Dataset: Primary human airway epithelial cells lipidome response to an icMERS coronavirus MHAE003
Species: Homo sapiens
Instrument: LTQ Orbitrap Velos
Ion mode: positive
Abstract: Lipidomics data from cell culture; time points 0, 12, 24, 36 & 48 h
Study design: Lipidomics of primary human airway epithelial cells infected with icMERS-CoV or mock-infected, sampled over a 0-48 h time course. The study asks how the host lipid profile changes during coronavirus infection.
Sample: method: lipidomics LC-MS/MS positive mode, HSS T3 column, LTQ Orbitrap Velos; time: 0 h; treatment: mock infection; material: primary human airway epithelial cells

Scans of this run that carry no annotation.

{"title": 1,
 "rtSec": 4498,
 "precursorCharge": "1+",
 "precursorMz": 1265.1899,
 "productMz": [652.7992, 678.7418, 680.6033, 683.7288, 706.7972, 997.1803, 1010.7542, 1022.0605, 1149.4047, 1163.4803, 1193.3751, 1205.5104, 1206.4528, 1207.4773, 1209.1504, 1218.3706, 1220.3611, 1229.5862, 1235.1399, 1246.5530, 1247.5428, 1248.4780],
 "rel": [12, 8, 15, 6, 7, 5, 6, 7, 7, 6, 8, 31, 5, 11, 14, 5, 15, 8, 7, 12, 100, 74]}

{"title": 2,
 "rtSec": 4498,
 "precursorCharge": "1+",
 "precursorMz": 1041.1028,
 "productMz": [103.1212, 106.9133, 123.1165, 200.2291, 216.9826, 250.1892, 251.7357, 262.7386, 411.8620, 882.4073, 902.8008, 909.0693, 985.9434],
 "rel": [54, 100, 72, 64, 62, 75, 55, 63, 60, 78, 56, 70, 71]}

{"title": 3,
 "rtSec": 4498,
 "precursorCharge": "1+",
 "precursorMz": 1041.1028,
 "productMz": [705.7043, 717.8254, 773.0143, 787.6976, 957.4081, 968.1304, 980.5927, 981.5308, 982.3107, 983.1461, 984.3193, 985.0820, 986.1392, 997.0824, 998.3030, 1000.2034, 1006.2738, 1007.2744, 1010.1952, 1013.9191, 1024.2147, 1025.1780],
 "rel": [3, 3, 2, 3, 2, 3, 3, 3, 5, 3, 2, 3, 13, 3, 3, 5, 13, 2, 5, 5, 100, 22]}

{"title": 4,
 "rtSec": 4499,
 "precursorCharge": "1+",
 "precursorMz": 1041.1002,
 "productMz": [95.0858, 97.1010, 109.1009, 123.1167, 149.1344, 436.1055, 442.0963, 480.9223, 601.7712, 614.0250, 725.5738, 833.9138, 984.9554, 992.4409, 1023.0967],
 "rel": [51, 38, 83, 87, 39, 31, 34, 28, 29, 32, 31, 32, 57, 32, 100]}

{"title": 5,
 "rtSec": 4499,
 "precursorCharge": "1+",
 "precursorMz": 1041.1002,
 "productMz": [731.1240, 747.1370, 788.8611, 803.0850, 815.0872, 899.1776, 953.2612, 967.1970, 981.2609, 982.2236, 983.1635, 984.4377, 985.3258, 986.1500, 995.3323, 996.2367, 999.3458, 1005.2415, 1006.2551, 1009.3298, 1023.2633, 1024.2632],
 "rel": [2, 2, 2, 2, 2, 2, 2, 4, 7, 2, 5, 3, 10, 3, 3, 4, 3, 12, 4, 6, 100, 15]}

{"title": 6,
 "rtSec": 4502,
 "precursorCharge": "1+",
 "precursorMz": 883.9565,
 "productMz": [95.0856, 109.1010, 121.0284, 123.1169, 137.1326, 151.1479, 213.0544, 285.0049, 329.3884, 349.3953, 360.2246, 619.1055, 643.6893, 820.2853],
 "rel": [53, 100, 68, 80, 43, 52, 78, 32, 38, 30, 30, 32, 34, 29]}

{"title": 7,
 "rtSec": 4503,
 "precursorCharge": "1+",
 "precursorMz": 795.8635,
 "productMz": [109.1010, 123.1169, 132.1382, 352.3931, 356.3873, 646.7214, 664.7320],
 "rel": [1, 1, 15, 12, 1, 7, 100]}

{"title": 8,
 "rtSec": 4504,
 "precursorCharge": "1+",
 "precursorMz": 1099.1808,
 "productMz": [799.8650, 846.6061, 995.3771, 1024.4728, 1025.2742, 1036.3223, 1039.3020, 1040.1143, 1041.1339, 1042.2601, 1043.2356, 1051.3152, 1052.3418, 1053.3381, 1054.2871, 1063.2904, 1064.2281, 1065.2551, 1067.2762, 1080.4509, 1081.3650, 1082.3112],
 "rel": [5, 7, 4, 4, 6, 5, 10, 6, 10, 13, 28, 4, 4, 7, 8, 8, 15, 8, 4, 10, 100, 38]}

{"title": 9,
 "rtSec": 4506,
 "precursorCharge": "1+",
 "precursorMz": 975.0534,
 "productMz": [201.2341, 594.8270, 595.9501, 922.2339, 940.2178, 956.6914, 957.5050, 958.2107, 959.1888],
 "rel": [1, 1, 1, 2, 6, 3, 9, 100, 2]}

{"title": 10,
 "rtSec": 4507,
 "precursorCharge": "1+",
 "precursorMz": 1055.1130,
 "productMz": [731.0278, 758.5284, 787.0452, 967.4425, 979.3068, 981.3129, 982.2379, 994.3676, 995.2054, 997.1886, 998.1876, 999.1681, 1009.2382, 1010.3212, 1013.2339, 1019.3580, 1020.1997, 1023.2382, 1025.3768, 1027.2184, 1037.2397, 1038.1995],
 "rel": [3, 2, 3, 2, 2, 5, 2, 2, 7, 5, 4, 42, 4, 3, 2, 10, 7, 4, 2, 3, 100, 23]}

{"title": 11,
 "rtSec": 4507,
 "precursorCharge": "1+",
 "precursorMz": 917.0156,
 "productMz": [227.2533, 245.2068, 300.3433, 562.7337, 564.8269, 576.7777, 594.8687, 595.8157, 604.8481, 618.8516, 661.9371, 821.0527, 858.0630, 860.4943, 861.9054, 882.2893, 883.2937, 886.2161, 887.4175, 899.2056, 900.2091, 901.1317],
 "rel": [6, 6, 6, 16, 7, 6, 7, 5, 5, 6, 5, 5, 11, 5, 6, 7, 10, 5, 4, 34, 80, 100]}

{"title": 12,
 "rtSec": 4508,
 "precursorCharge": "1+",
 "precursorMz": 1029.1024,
 "productMz": [95.0859, 97.1011, 98.9118, 99.0916, 109.1012, 123.1174, 124.0633, 138.0939, 148.8524, 408.8209, 430.0182, 437.4061, 444.8868, 530.7905, 570.4332, 843.5311, 898.4435, 999.0685, 1011.0896],
 "rel": [46, 42, 34, 38, 64, 47, 30, 31, 32, 33, 32, 34, 37, 31, 35, 35, 37, 44, 100]}

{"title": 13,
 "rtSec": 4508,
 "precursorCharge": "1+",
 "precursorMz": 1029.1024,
 "productMz": [704.7461, 730.0134, 759.0115, 761.0861, 916.0470, 959.2717, 969.1992, 971.1538, 972.5433, 973.2010, 983.3157, 984.2565, 986.5122, 993.2352, 994.2042, 995.2339, 997.2357, 999.0736, 1001.0135, 1010.2808, 1011.2407, 1012.3114],
 "rel": [6, 4, 4, 9, 6, 5, 6, 4, 13, 47, 8, 4, 4, 9, 22, 4, 7, 14, 5, 8, 100, 45]}

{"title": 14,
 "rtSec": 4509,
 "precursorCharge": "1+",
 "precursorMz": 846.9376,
 "productMz": [268.3001, 282.3154, 286.3102, 296.3310, 300.3259, 324.3617, 328.3571, 338.3776, 342.3726, 352.3933, 356.3885, 520.5839, 534.5973, 538.5906, 562.6308, 576.6431, 590.6600, 594.6541, 618.6917, 828.9255, 829.9226, 846.9358],
 "rel": [1, 4, 6, 6, 11, 1, 2, 2, 1, 4, 8, 1, 12, 1, 2, 2, 22, 2, 1, 13, 1, 100]}

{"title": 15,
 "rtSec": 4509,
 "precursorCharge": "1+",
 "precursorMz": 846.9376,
 "productMz": [534.7700, 590.8297, 661.8456, 829.1328, 830.1396],
 "rel": [15, 27, 7, 100, 41]}

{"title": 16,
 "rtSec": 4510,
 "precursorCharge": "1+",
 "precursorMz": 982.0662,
 "productMz": [603.6771, 687.8569, 729.9254, 771.9799, 814.0530, 827.9575, 856.1193, 866.0737, 880.1152, 884.2399, 898.1412, 912.0145, 922.2095, 924.1847, 925.0986, 926.2189, 940.1558, 941.2280, 946.1619, 963.2769, 964.2021, 965.1873],
 "rel": [3, 4, 4, 4, 4, 3, 4, 4, 4, 4, 7, 5, 7, 12, 6, 5, 10, 3, 7, 18, 100, 14]}

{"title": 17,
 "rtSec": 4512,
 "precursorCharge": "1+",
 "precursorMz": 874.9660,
 "productMz": [300.3258, 562.7260, 563.8812, 575.6418, 590.8262, 618.8441, 857.1338, 858.1060],
 "rel": [6, 19, 6, 6, 17, 11, 80, 100]}

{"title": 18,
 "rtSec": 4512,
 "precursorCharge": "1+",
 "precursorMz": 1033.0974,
 "productMz": [115.0752, 118.8595, 134.8788, 143.0184, 169.8701, 180.7986, 184.0730, 693.3990, 747.2868, 810.2172, 846.6533],
 "rel": [43, 20, 21, 21, 21, 18, 100, 21, 24, 23, 19]}

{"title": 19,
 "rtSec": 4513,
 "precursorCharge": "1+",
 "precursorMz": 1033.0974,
 "productMz": [625.7333, 762.0344, 886.9565, 901.0618, 902.3618, 945.2981, 959.1083, 962.9073, 966.1821, 968.2205, 975.0321, 977.1082, 978.0394, 980.2031, 984.0856, 987.0720, 997.1163, 998.2062, 999.8632, 1001.4611, 1015.1863, 1016.2444],
 "rel": [7, 7, 6, 8, 6, 6, 8, 8, 10, 23, 19, 10, 18, 19, 19, 6, 21, 21, 34, 6, 100, 26]}

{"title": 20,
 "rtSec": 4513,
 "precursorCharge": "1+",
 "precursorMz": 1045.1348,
 "productMz": [550.8468, 619.5787, 651.0255, 720.9598, 722.6267, 922.8300, 947.6803, 957.1117, 975.2461, 982.3708, 985.0720, 987.2131, 989.5660, 992.3572, 999.2634, 1009.0947, 1010.2206, 1011.2209, 1012.3452, 1015.3308, 1027.2067, 1028.2333],
 "rel": [10, 6, 7, 5, 5, 5, 5, 6, 5, 6, 14, 8, 7, 5, 5, 12, 37, 8, 6, 15, 100, 53]}

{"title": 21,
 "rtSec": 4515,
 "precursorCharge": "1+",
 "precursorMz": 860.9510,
 "productMz": [97.1011, 111.1170, 125.1318, 184.0734, 272.2957, 282.3155, 296.3313, 298.3083, 299.3134, 300.3258, 301.3269, 310.3459, 328.3588, 338.3777, 352.3925, 356.3884, 842.9419, 860.9515],
 "rel": [1, 1, 1, 1, 1, 3, 4, 1, 1, 28, 1, 1, 2, 3, 3, 21, 4, 100]}

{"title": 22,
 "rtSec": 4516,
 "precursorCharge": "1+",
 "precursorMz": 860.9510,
 "productMz": [301.2720, 815.1182, 842.3549, 843.1726, 844.1906],
 "rel": [5, 5, 16, 81, 100]}

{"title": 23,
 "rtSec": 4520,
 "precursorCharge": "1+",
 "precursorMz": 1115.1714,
 "productMz": [775.9017, 792.6251, 801.1747, 815.9746, 859.1737, 877.2147, 883.1893, 905.2290, 929.0952, 959.3756, 975.7990, 1022.3105, 1045.3214, 1059.0676, 1079.3451, 1080.3861, 1081.5240, 1085.4678, 1087.4115, 1097.3164, 1098.2834, 1108.9215],
 "rel": [4, 4, 4, 4, 27, 5, 4, 4, 4, 4, 5, 4, 4, 4, 11, 7, 5, 6, 5, 100, 5, 5]}

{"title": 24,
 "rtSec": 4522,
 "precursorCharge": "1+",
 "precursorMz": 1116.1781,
 "productMz": [513.6187, 552.6891, 584.6212, 611.1503, 772.9861, 860.2656, 865.0825, 883.9563, 893.0669, 947.0167, 1019.1887, 1020.3062, 1047.4988, 1057.4948, 1059.9221, 1061.1931, 1071.2131, 1075.1522, 1082.5212, 1099.3846, 1100.2235, 1102.3649],
 "rel": [7, 5, 6, 9, 8, 6, 22, 5, 8, 6, 8, 6, 9, 9, 7, 98, 6, 13, 14, 100, 11, 13]}

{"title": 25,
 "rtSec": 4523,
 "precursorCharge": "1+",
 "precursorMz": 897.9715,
 "productMz": [519.7362, 547.6464, 589.7101, 631.7426, 645.8251, 659.9073, 673.9125, 701.9133, 715.8579, 729.8413, 743.9702, 758.0510, 772.0477, 785.9833, 799.9978, 814.0880, 828.0793, 840.0363, 842.0317, 871.1422, 880.0885, 881.0322],
 "rel": [7, 10, 9, 10, 12, 7, 9, 9, 9, 9, 10, 8, 8, 10, 12, 8, 10, 11, 13, 9, 100, 10]}

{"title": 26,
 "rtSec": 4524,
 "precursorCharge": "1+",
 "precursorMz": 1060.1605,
 "productMz": [760.0264, 791.7620, 920.9548, 950.0895, 957.1897, 1001.2034, 1004.2283, 1005.1710, 1006.0876, 1007.1545, 1012.4421, 1025.4153, 1026.3029, 1033.3752, 1042.3396, 1043.2958, 1044.3206],
 "rel": [1, 2, 1, 1, 1, 1, 2, 6, 20, 1, 3, 11, 8, 2, 5, 100, 5]}

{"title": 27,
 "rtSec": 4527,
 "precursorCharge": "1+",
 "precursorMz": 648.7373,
 "productMz": [647.7271, 648.4049, 648.4579, 648.5032, 648.5507, 648.7372, 648.9547, 649.0546],
 "rel": [32, 1, 1, 1, 1, 100, 1, 1]}

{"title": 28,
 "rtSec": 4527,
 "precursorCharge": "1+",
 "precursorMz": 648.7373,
 "productMz": [648.2726, 648.9730],
 "rel": [53, 100]}

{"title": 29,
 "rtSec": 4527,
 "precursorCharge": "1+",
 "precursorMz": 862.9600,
 "productMz": [272.2950, 282.3154, 283.3190, 296.3311, 297.3345, 298.3384, 300.3260, 301.3294, 302.3324, 328.3574, 329.3606, 338.3775, 339.3815, 352.3937, 353.3972, 354.4000, 356.3887, 357.3918, 358.3950, 843.9453, 844.9487, 862.9597],
 "rel": [1, 3, 2, 6, 5, 1, 24, 18, 3, 2, 2, 2, 1, 3, 3, 1, 13, 13, 3, 4, 5, 100]}

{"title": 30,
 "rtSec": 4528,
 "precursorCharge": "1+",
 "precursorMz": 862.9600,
 "productMz": [297.3673, 301.3731, 844.1818, 845.1454],
 "rel": [5, 34, 100, 31]}

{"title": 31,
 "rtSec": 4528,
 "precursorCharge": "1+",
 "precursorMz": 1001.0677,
 "productMz": [106.9050, 111.1171, 114.0921, 161.8930, 188.7931, 198.9981, 228.2310, 243.1737, 269.0575, 410.3167, 482.9657, 532.0030, 621.0516, 632.6473, 647.7290, 950.6979, 964.5334, 983.0857],
 "rel": [54, 75, 61, 43, 48, 52, 48, 100, 46, 43, 55, 47, 56, 50, 63, 54, 46, 62]}

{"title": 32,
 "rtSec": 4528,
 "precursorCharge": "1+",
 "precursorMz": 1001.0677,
 "productMz": [314.9772, 594.8583, 622.8182, 659.3773, 885.1067, 923.2258, 927.2505, 941.1797, 942.1594, 943.3207, 945.0206, 946.1832, 948.0864, 959.3740, 965.2698, 966.2042, 967.0861, 969.3181, 971.3903, 983.1566, 984.1952, 984.9607],
 "rel": [2, 5, 12, 2, 4, 3, 8, 7, 3, 6, 4, 2, 10, 2, 10, 100, 4, 4, 3, 93, 93, 3]}

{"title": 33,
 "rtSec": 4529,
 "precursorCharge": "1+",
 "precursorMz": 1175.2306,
 "productMz": [553.7183, 629.6779, 1049.3297, 1062.1049, 1063.1505, 1117.4049, 1118.2723, 1119.2299, 1120.4768, 1139.3889, 1145.1155, 1157.3436],
 "rel": [1, 3, 2, 2, 13, 1, 8, 100, 1, 1, 1, 11]}

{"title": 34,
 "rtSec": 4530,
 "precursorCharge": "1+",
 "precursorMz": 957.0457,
 "productMz": [340.3801, 494.6035, 536.7038, 578.7303, 817.0443, 831.1095, 858.5909, 859.1986, 873.1442, 897.1818, 898.1019, 899.1210, 900.1169, 901.1002, 914.1558, 915.2028, 921.1843, 922.1605, 925.2274, 938.2280, 939.1909, 940.1825],
 "rel": [4, 3, 4, 5, 4, 3, 3, 10, 6, 3, 5, 20, 11, 10, 4, 10, 13, 26, 6, 14, 100, 68]}

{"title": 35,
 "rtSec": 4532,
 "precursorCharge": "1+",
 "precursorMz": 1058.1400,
 "productMz": [217.1469, 259.1562, 423.4976, 606.8069, 759.1321, 805.9406, 806.6804, 845.4302, 928.7699, 998.1497, 1000.1508, 1001.2317, 1002.1919, 1004.3282, 1005.1705, 1016.2386, 1022.1931, 1023.2682, 1024.5541, 1040.1981, 1041.2986, 1042.2991],
 "rel": [5, 4, 4, 4, 5, 5, 10, 5, 5, 4, 6, 5, 19, 4, 7, 5, 11, 16, 4, 100, 44, 5]}

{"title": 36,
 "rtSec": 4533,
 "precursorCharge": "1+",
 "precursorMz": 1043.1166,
 "productMz": [538.8516, 539.7515, 720.0654, 745.0746, 792.0074, 848.1915, 890.1528, 954.9623, 970.3865, 984.1729, 985.1520, 988.1919, 991.3129, 1008.3434, 1009.2491, 1010.1747, 1012.2805, 1013.5271, 1014.3522, 1025.4858, 1026.3707, 1027.2614],
 "rel": [8, 9, 3, 2, 3, 2, 3, 2, 9, 5, 3, 6, 14, 7, 100, 3, 2, 3, 5, 5, 43, 36]}

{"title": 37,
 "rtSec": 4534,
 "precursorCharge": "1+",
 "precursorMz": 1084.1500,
 "productMz": [109.1017, 166.0358, 184.0730, 206.8814, 284.2943, 343.0017, 349.8431, 387.0591, 412.5002, 424.0818, 447.7912, 1001.3135],
 "rel": [79, 52, 100, 59, 72, 63, 57, 57, 51, 73, 52, 57]}

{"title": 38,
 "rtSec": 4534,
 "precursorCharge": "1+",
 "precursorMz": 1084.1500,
 "productMz": [760.9061, 800.1088, 831.8021, 968.3904, 975.8706, 983.2096, 1024.0178, 1026.2781, 1027.2872, 1028.1517, 1037.3428, 1038.3240, 1041.4508, 1042.3086, 1047.5486, 1048.3414, 1049.3959, 1050.3718, 1052.3579, 1066.2426, 1067.2704, 1068.5004],
 "rel": [2, 4, 9, 3, 2, 2, 9, 6, 7, 18, 4, 2, 4, 3, 2, 11, 4, 3, 2, 100, 19, 2]}

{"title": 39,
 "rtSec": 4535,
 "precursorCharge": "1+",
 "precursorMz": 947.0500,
 "productMz": [370.4434, 372.4296, 590.7166, 591.7809, 606.8511, 624.9122, 815.8871, 823.2792, 849.1085, 850.1011, 859.1255, 886.1677, 887.0625, 887.9673, 888.8623, 901.4180, 911.4558, 918.9138, 928.3099, 929.2311, 930.1226, 930.8926],
 "rel": [3, 4, 4, 3, 7, 3, 2, 3, 3, 3, 2, 2, 3, 4, 2, 2, 7, 3, 21, 45, 100, 5]}

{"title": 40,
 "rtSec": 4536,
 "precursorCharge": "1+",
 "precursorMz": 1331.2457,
 "productMz": [382.3418, 484.1418, 533.6581, 545.5864, 560.6367, 666.9058, 668.0129, 796.1543, 950.0072, 1094.7017, 1177.1439, 1219.1642, 1256.2864, 1259.3831, 1272.4763, 1274.6039, 1296.4987, 1300.5535, 1302.3954, 1313.6141, 1314.5985, 1315.3970],
 "rel": [8, 9, 8, 11, 8, 9, 9, 9, 9, 10, 9, 10, 11, 8, 8, 12, 16, 9, 11, 11, 42, 100]}

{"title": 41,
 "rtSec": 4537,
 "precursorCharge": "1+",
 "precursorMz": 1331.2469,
 "productMz": [339.3842, 385.3132, 509.7002, 613.7585, 619.6217, 659.5057, 664.7844, 665.9283, 666.9662, 667.8505, 681.5677, 816.1095, 849.9023, 1176.4008, 1232.3290, 1272.4384, 1273.5334, 1287.4784, 1312.6367, 1313.6285, 1314.4954, 1315.4440],
 "rel": [8, 5, 6, 8, 5, 6, 7, 12, 15, 12, 5, 8, 10, 8, 8, 10, 6, 7, 7, 31, 100, 9]}

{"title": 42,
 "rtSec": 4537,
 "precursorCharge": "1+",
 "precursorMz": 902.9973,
 "productMz": [590.8932, 591.9051, 646.9531, 647.9630, 885.1571, 886.1749],
 "rel": [34, 9, 16, 7, 77, 100]}

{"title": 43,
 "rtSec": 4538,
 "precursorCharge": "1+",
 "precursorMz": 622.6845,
 "productMz": [267.3057, 323.3610, 604.7978, 605.6801],
 "rel": [5, 6, 100, 6]}

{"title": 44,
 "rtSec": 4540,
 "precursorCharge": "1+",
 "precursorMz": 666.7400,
 "productMz": [647.9935, 648.9467],
 "rel": [100, 18]}

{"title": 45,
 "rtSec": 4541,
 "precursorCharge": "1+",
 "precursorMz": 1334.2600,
 "productMz": [519.6040, 545.4083, 694.7443, 695.7407, 722.9632, 748.8700, 1093.3177, 1179.6652, 1246.5645, 1262.4342, 1271.5336, 1274.7607, 1275.6537, 1276.5931, 1278.4519, 1286.6713, 1292.4788, 1304.1827, 1307.0156, 1315.5912, 1316.5486, 1317.4219],
 "rel": [8, 8, 11, 10, 13, 11, 8, 9, 10, 10, 9, 34, 27, 33, 16, 11, 11, 8, 9, 26, 97, 100]}

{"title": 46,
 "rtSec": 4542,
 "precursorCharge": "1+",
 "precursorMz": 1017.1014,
 "productMz": [597.7712, 662.9240, 718.9465, 850.0609, 864.1735, 887.2531, 895.3627, 914.3525, 921.2480, 944.0297, 948.1309, 954.1677, 957.7922, 962.2356, 965.4152, 972.5035, 974.1339, 983.2638, 1000.1755, 1001.2782, 1002.5505],
 "rel": [2, 1, 1, 1, 2, 2, 1, 1, 2, 1, 1, 1, 2, 2, 2, 1, 1, 6, 17, 100, 2]}

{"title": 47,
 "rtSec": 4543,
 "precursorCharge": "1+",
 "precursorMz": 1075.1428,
 "productMz": [514.4755, 775.9176, 926.0634, 950.4452, 981.2865, 997.9777, 1004.3141, 1010.3123, 1012.2369, 1015.1558, 1016.0050, 1020.1581, 1022.3073, 1026.4679, 1028.0601, 1029.1621, 1030.2631, 1039.2960, 1040.3699, 1056.6382, 1057.4277, 1058.3204],
 "rel": [7, 8, 6, 7, 8, 22, 6, 27, 6, 10, 8, 10, 20, 13, 24, 8, 9, 11, 19, 17, 100, 26]}

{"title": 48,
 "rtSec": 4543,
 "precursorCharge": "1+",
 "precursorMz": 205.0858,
 "productMz": [99.0625, 105.1122, 135.1483, 143.1392, 148.9547, 163.0589, 164.0480, 169.2097, 171.1229, 177.2068, 187.1761, 188.1651],
 "rel": [17, 17, 8, 12, 100, 38, 17, 13, 2, 26, 48, 34]}

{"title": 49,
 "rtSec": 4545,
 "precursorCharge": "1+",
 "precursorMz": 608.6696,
 "productMz": [296.3620, 590.8126, 591.8102],
 "rel": [19, 100, 47]}

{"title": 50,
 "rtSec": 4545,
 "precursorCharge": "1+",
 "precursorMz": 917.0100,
 "productMz": [119.0400, 270.9909, 298.3136, 300.3259, 327.6891, 327.7344, 328.3584, 356.3893, 484.8772, 484.9251, 576.6391, 594.6545, 596.0377, 650.7272, 769.4924, 785.1310, 899.0007, 917.0141],
 "rel": [2, 2, 3, 4, 1, 2, 2, 4, 1, 1, 2, 3, 2, 2, 2, 2, 5, 100]}

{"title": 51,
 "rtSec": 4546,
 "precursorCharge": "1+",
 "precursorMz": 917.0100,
 "productMz": [354.4020, 356.4149, 552.6215, 576.7521, 590.7649, 594.8119, 632.8652, 633.8417, 647.9407, 650.8496, 660.8230, 804.1316, 857.2201, 858.5704, 859.4233, 871.1611, 881.2443, 882.0577, 883.1727, 887.5327, 899.0085, 900.1273],
 "rel": [3, 11, 3, 6, 5, 9, 3, 3, 2, 7, 4, 3, 3, 3, 6, 4, 6, 7, 3, 5, 71, 100]}

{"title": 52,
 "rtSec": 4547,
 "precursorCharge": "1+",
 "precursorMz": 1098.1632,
 "productMz": [109.1023, 123.1164, 130.9064, 140.1428, 151.1494, 214.1835, 220.0385, 221.7677, 284.2946, 326.8374, 339.0554, 433.0113, 435.9265, 641.3967, 787.6641, 993.4291, 1021.5152, 1042.0397, 1080.1710],
 "rel": [41, 44, 36, 45, 38, 34, 35, 34, 41, 38, 37, 35, 39, 35, 38, 32, 47, 100, 62]}

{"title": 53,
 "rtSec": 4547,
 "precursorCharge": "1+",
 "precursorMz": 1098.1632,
 "productMz": [758.8384, 830.0007, 832.0878, 862.2810, 1022.3383, 1024.5049, 1027.6720, 1038.3712, 1040.5399, 1041.3981, 1042.2098, 1050.3639, 1051.3899, 1052.3717, 1056.2695, 1062.3647, 1063.3953, 1064.3625, 1068.3010, 1070.3826, 1080.2872, 1081.3650],
 "rel": [2, 2, 2, 3, 4, 4, 2, 7, 4, 4, 25, 3, 2, 3, 3, 13, 6, 4, 2, 3, 100, 21]}

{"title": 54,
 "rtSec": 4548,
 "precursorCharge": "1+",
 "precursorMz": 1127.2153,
 "productMz": [592.7731, 804.8658, 856.3571, 1029.2659, 1030.3628, 1067.2711, 1068.2184, 1070.4391, 1071.3135, 1079.4447, 1080.4338, 1081.4980, 1084.4076, 1091.0048, 1091.8158, 1095.5642, 1097.5193, 1099.4996, 1109.4159, 1110.2434, 1111.2179, 1118.7292],
 "rel": [4, 6, 5, 7, 6, 16, 4, 5, 38, 13, 60, 5, 7, 9, 10, 6, 9, 4, 100, 24, 5, 6]}

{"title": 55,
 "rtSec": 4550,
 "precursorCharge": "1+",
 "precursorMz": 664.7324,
 "productMz": [608.5571, 646.9194, 647.8855],
 "rel": [7, 100, 45]}

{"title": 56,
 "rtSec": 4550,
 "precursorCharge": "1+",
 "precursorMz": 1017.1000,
 "productMz": [964.2772, 982.0798, 999.2666, 1000.2378, 1000.9766],
 "rel": [1, 4, 10, 100, 2]}

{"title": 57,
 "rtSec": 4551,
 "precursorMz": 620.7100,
 "productMz": [340.4188, 602.6683],
 "rel": [100, 99]}

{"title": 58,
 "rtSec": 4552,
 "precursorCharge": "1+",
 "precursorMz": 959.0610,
 "productMz": [576.8596, 594.7964, 604.0380, 632.8450, 633.8479, 646.6665, 647.7311, 650.8954, 651.9311, 860.2188, 861.0894, 899.3101, 900.4493, 901.2404, 902.3402, 923.4769, 924.1130, 929.1064, 940.2084, 941.1832, 942.1414, 942.9741],
 "rel": [2, 3, 2, 3, 2, 3, 2, 5, 2, 3, 4, 4, 3, 8, 2, 3, 9, 3, 13, 53, 100, 3]}

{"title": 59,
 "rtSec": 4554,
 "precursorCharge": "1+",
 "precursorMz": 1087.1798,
 "productMz": [550.7474, 583.4474, 634.7963, 761.9281, 834.5789, 835.7085, 919.1179, 975.2466, 1012.3541, 1017.2688, 1024.4155, 1027.2655, 1029.3289, 1031.1146, 1034.4301, 1041.8453, 1045.3784, 1051.7266, 1052.3857, 1054.1268, 1069.2434, 1070.3556],
 "rel": [5, 5, 5, 4, 7, 4, 5, 6, 4, 4, 5, 10, 7, 12, 6, 8, 5, 18, 31, 5, 100, 45]}

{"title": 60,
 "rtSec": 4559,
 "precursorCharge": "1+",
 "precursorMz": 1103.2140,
 "productMz": [550.5741, 569.5015, 574.9198, 606.8069, 607.6716, 964.1418, 975.3215, 977.2527, 991.0997, 1019.2319, 1029.6224, 1043.2479, 1045.4607, 1047.2030, 1048.2437, 1064.1639, 1068.1974, 1070.0446, 1070.9116, 1085.3884, 1086.3097, 1094.5975],
 "rel": [5, 8, 5, 16, 7, 7, 5, 6, 13, 7, 11, 13, 8, 17, 36, 5, 6, 5, 5, 100, 14, 13]}
